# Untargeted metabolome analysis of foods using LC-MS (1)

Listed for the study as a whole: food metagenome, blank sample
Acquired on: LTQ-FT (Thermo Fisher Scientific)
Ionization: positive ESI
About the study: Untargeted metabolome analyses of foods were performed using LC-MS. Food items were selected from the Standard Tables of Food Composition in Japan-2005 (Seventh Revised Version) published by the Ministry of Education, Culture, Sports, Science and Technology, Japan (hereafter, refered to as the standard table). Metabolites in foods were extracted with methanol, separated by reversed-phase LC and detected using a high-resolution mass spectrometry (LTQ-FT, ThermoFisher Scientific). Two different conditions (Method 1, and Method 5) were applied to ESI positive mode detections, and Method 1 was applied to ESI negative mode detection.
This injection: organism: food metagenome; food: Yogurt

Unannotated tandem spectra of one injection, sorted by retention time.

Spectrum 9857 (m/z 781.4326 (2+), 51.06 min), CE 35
478.427 / 0.095; 551.308 / 0.135; 664.427 / 0.101; 688.437 / 0.758; 692.860 / 0.105; 698.048 / 0.519; 706.987 / 1.000; 763.765 / 0.098; 874.483 / 0.856; 898.546 / 0.202; 1011.759 / 0.368; 1084.567 / 0.115; 1139.689 / 0.499; 1226.743 / 0.178

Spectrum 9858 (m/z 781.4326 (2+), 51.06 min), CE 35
478.316 / 0.113; 688.456 / 0.687; 689.496 / 0.206; 697.965 / 0.240; 698.616 / 0.355; 707.185 / 1.000; 874.444 / 0.665; 875.583 / 0.239; 898.633 / 0.169; 1011.621 / 0.328; 1012.773 / 0.137; 1139.753 / 0.339; 1140.780 / 0.204; 1226.739 / 0.160

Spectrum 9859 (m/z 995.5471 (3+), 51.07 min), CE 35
1933.135 / 0.161; 1943.996 / 0.120; 1946.641 / 0.096; 1949.007 / 0.084; 1953.350 / 0.099; 1971.462 / 0.211; 1985.285 / 0.725; 1986.508 / 0.101; 1987.541 / 0.088; 1993.908 / 0.251; 1994.557 / 0.587; 1995.308 / 1.000; 1998.282 / 0.177; 1999.546 / 0.503

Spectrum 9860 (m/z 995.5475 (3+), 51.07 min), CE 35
653.388 / 0.692; 843.039 / 0.721; 960.498 / 1.000; 1032.588 / 0.479; 1114.209 / 0.496; 1166.524 / 0.498; 1167.259 / 0.122; 1195.417 / 0.155; 1300.693 / 0.728; 1301.670 / 0.119; 1684.985 / 0.128; 1941.830 / 0.143; 1956.115 / 0.164; 1996.375 / 0.144

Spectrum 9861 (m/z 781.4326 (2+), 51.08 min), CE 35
551.294 / 0.152; 688.455 / 1.000; 689.489 / 0.395; 698.263 / 0.551; 699.096 / 0.164; 706.988 / 0.820; 707.751 / 0.775; 874.479 / 0.825; 875.464 / 0.442; 1011.672 / 0.373; 1012.615 / 0.194; 1139.752 / 0.457; 1140.737 / 0.248; 1226.770 / 0.183

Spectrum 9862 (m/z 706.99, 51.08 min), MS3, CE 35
545.398 / 0.125; 570.325 / 0.134; 586.446 / 0.315; 593.737 / 0.183; 601.900 / 0.401; 636.064 / 0.098; 642.021 / 0.112; 643.086 / 0.397; 649.743 / 0.133; 650.495 / 0.891; 684.351 / 0.337; 689.720 / 0.187; 693.011 / 1.000; 697.840 / 0.239

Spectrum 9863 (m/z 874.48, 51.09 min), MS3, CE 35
341.215 / 0.118; 452.338 / 0.445; 466.173 / 0.291; 521.290 / 0.251; 539.335 / 0.312; 551.254 / 0.189; 579.327 / 0.327; 597.313 / 0.152; 664.374 / 0.217; 697.551 / 0.243; 707.387 / 1.000; 708.500 / 0.146; 725.416 / 0.770; 856.511 / 0.333

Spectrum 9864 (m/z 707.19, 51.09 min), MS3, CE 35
586.732 / 0.198; 593.404 / 0.202; 601.917 / 0.272; 620.948 / 0.130; 638.834 / 0.127; 641.914 / 0.200; 642.974 / 0.260; 643.585 / 0.152; 650.620 / 1.000; 664.759 / 0.157; 684.228 / 0.164; 689.635 / 0.310; 693.025 / 0.744; 693.641 / 0.292

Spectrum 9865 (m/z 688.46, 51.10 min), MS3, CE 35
347.304 / 0.153; 365.285 / 0.262; 438.349 / 0.151; 450.331 / 0.091; 461.449 / 0.105; 478.279 / 1.000; 506.312 / 0.079; 546.208 / 0.102; 575.474 / 0.408; 643.422 / 0.188; 653.414 / 0.138; 660.494 / 0.614; 670.529 / 0.331; 671.620 / 0.831

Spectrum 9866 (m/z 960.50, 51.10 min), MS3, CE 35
505.365 / 0.190; 583.559 / 0.113; 622.734 / 0.071; 636.477 / 0.365; 725.354 / 0.081; 831.259 / 0.146; 834.761 / 0.115; 897.438 / 0.219; 907.431 / 0.121; 924.640 / 0.104; 934.076 / 0.268; 943.526 / 1.000

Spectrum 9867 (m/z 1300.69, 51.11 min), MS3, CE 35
453.241 / 0.183; 538.381 / 0.082; 583.423 / 0.404; 828.362 / 0.081; 854.687 / 0.128; 891.374 / 0.101; 908.596 / 0.206; 1038.956 / 0.095; 1039.831 / 0.111; 1096.447 / 0.157; 1106.528 / 0.104; 1167.574 / 0.152; 1195.671 / 1.000; 1282.667 / 0.128

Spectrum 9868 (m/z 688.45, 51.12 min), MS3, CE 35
347.316 / 0.134; 365.226 / 0.312; 392.241 / 0.080; 433.403 / 0.056; 450.434 / 0.089; 460.666 / 0.099; 461.417 / 0.161; 478.378 / 1.000; 546.205 / 0.079; 575.390 / 0.243; 653.546 / 0.133; 660.397 / 0.453; 670.426 / 0.205; 671.593 / 0.750

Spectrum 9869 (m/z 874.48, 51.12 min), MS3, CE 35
353.179 / 0.157; 452.401 / 0.330; 466.129 / 0.686; 521.581 / 0.180; 533.317 / 0.120; 539.278 / 0.262; 551.337 / 0.110; 579.281 / 0.542; 595.405 / 0.103; 697.344 / 0.234; 707.389 / 1.000; 708.273 / 0.099; 725.356 / 0.663; 856.497 / 0.346

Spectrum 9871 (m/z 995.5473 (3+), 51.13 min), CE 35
960.560 / 0.078; 1878.566 / 0.076; 1901.126 / 0.070; 1954.775 / 0.107; 1968.822 / 0.589; 1969.457 / 0.129; 1973.066 / 0.127; 1980.593 / 0.280; 1992.003 / 1.000; 1993.522 / 0.166; 1994.811 / 0.063; 1996.407 / 0.118; 1997.399 / 0.086; 1998.763 / 0.253

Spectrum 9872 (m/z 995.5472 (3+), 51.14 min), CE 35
653.336 / 0.522; 843.154 / 0.632; 960.665 / 1.000; 1032.557 / 0.380; 1114.248 / 0.317; 1166.484 / 0.325; 1167.150 / 0.273; 1300.681 / 0.557; 1301.631 / 0.167; 1951.927 / 0.148; 1981.560 / 0.141; 1986.447 / 0.117; 1991.408 / 0.115; 1999.596 / 0.180

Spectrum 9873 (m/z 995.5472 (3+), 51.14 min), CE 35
1824.804 / 0.332; 1843.016 / 0.429; 1941.977 / 0.807; 1948.331 / 1.000; 1960.216 / 0.564; 1960.894 / 0.260; 1963.558 / 0.197; 1971.957 / 0.798; 1986.448 / 0.265; 1989.720 / 0.212; 1992.130 / 0.229; 1993.513 / 0.198; 1994.474 / 0.270; 1995.821 / 0.340

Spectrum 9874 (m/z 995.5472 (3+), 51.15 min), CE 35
635.423 / 0.100; 653.373 / 0.523; 654.429 / 0.096; 843.227 / 0.684; 933.748 / 0.074; 960.759 / 1.000; 1032.594 / 0.279; 1033.667 / 0.118; 1114.281 / 0.304; 1166.385 / 0.182; 1167.076 / 0.384; 1195.584 / 0.138; 1300.654 / 0.517; 1301.715 / 0.235

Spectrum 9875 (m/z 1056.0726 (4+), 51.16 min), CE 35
1865.381 / 0.780; 1894.797 / 0.304; 1908.677 / 0.699; 1937.365 / 0.660; 1961.902 / 0.911; 1972.975 / 0.290; 1975.068 / 0.917; 1977.381 / 0.257; 1981.799 / 0.505; 1982.768 / 0.894; 1986.255 / 0.351; 1992.190 / 1.000; 1993.501 / 0.933; 1996.022 / 0.425

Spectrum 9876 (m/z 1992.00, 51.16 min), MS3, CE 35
1796.993 / 0.158; 1903.670 / 0.122; 1930.424 / 0.115; 1945.417 / 0.058; 1950.363 / 0.254; 1955.219 / 0.112; 1959.994 / 0.139; 1963.109 / 1.000; 1966.614 / 0.050; 1969.306 / 0.213; 1976.231 / 0.080; 1986.864 / 0.072; 1988.524 / 0.141; 1990.225 / 0.090

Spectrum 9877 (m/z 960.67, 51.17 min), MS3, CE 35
478.950 / 0.378; 583.416 / 0.149; 619.287 / 0.165; 635.750 / 0.446; 653.462 / 1.000; 681.803 / 0.165; 842.106 / 0.221; 855.469 / 0.165; 891.570 / 0.488; 924.479 / 0.160; 925.965 / 0.214; 926.616 / 0.177; 943.209 / 0.814; 949.090 / 0.189

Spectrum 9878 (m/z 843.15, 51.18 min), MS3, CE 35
566.649 / 0.358; 635.406 / 0.245; 638.541 / 0.245; 640.545 / 0.382; 653.503 / 1.000; 654.485 / 0.175; 699.468 / 0.178; 752.560 / 0.619; 784.445 / 0.263; 787.020 / 0.150; 816.779 / 0.222; 820.794 / 0.254; 824.994 / 0.236; 826.162 / 0.615

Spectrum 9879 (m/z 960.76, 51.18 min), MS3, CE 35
462.389 / 0.154; 508.492 / 0.386; 607.799 / 0.132; 635.616 / 0.365; 636.447 / 0.170; 653.405 / 1.000; 707.478 / 0.172; 718.204 / 0.141; 828.956 / 0.242; 834.451 / 0.222; 843.138 / 0.618; 916.907 / 0.340; 932.923 / 0.405; 943.158 / 0.727

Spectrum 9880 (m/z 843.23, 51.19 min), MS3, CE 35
409.131 / 0.413; 425.545 / 0.215; 453.436 / 0.658; 522.125 / 0.252; 551.854 / 0.487; 635.413 / 0.528; 638.324 / 0.292; 653.415 / 1.000; 743.080 / 0.336; 777.260 / 0.631; 799.504 / 0.250; 816.804 / 0.388; 825.132 / 0.528; 826.059 / 0.913

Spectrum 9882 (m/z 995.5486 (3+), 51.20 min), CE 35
843.018 / 0.214; 1896.479 / 0.429; 1914.636 / 0.233; 1932.879 / 0.199; 1945.312 / 1.000; 1948.071 / 0.258; 1954.425 / 0.402; 1955.472 / 0.614; 1963.006 / 0.456; 1964.454 / 0.372; 1965.996 / 0.553; 1972.918 / 0.488; 1984.504 / 0.309; 1990.093 / 0.245

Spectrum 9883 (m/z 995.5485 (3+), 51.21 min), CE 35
653.491 / 0.544; 843.090 / 0.905; 960.600 / 1.000; 1032.718 / 0.487; 1114.006 / 0.444; 1166.421 / 0.318; 1167.031 / 0.407; 1195.592 / 0.163; 1300.694 / 0.784; 1301.697 / 0.148; 1684.947 / 0.153; 1969.742 / 0.165; 1988.337 / 0.268; 1990.557 / 0.719

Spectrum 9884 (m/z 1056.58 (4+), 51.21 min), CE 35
1860.483 / 0.071; 1862.869 / 0.071; 1891.877 / 0.071; 1910.498 / 0.097; 1915.112 / 0.073; 1926.535 / 0.059; 1946.772 / 1.000; 1958.258 / 0.203; 1968.268 / 0.238; 1973.762 / 0.162; 1981.856 / 0.569; 1983.972 / 0.368; 1990.663 / 0.094; 1997.353 / 0.471

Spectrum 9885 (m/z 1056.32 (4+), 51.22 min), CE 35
1937.893 / 0.031; 1951.923 / 0.043; 1977.453 / 0.080; 1978.952 / 0.114; 1979.990 / 0.033; 1983.938 / 0.527; 1992.578 / 1.000; 1994.136 / 0.039; 1998.408 / 0.042

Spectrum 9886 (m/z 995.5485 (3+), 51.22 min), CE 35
1900.408 / 0.077; 1929.666 / 0.056; 1949.519 / 0.122; 1959.466 / 0.173; 1964.613 / 0.070; 1969.699 / 0.180; 1976.865 / 0.063; 1978.463 / 0.137; 1986.740 / 0.539; 1987.648 / 0.344; 1990.879 / 0.106; 1993.001 / 0.365; 1997.146 / 0.119; 1999.613 / 1.000

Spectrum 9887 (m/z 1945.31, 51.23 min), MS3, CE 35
1807.966 / 0.156; 1854.372 / 0.107; 1867.547 / 0.734; 1871.791 / 0.120; 1882.546 / 0.113; 1885.270 / 1.000; 1895.319 / 0.140; 1903.271 / 0.103; 1914.436 / 0.156; 1923.893 / 0.210; 1925.945 / 0.494; 1929.744 / 0.413; 1931.171 / 0.801; 1938.887 / 0.619

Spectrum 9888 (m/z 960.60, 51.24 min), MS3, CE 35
283.172 / 0.120; 444.867 / 0.144; 453.428 / 0.173; 490.494 / 0.292; 538.487 / 0.330; 548.898 / 0.409; 635.433 / 0.109; 653.484 / 1.000; 725.520 / 0.484; 834.876 / 0.287; 851.713 / 0.261; 932.690 / 0.189; 942.455 / 0.563; 943.554 / 0.334
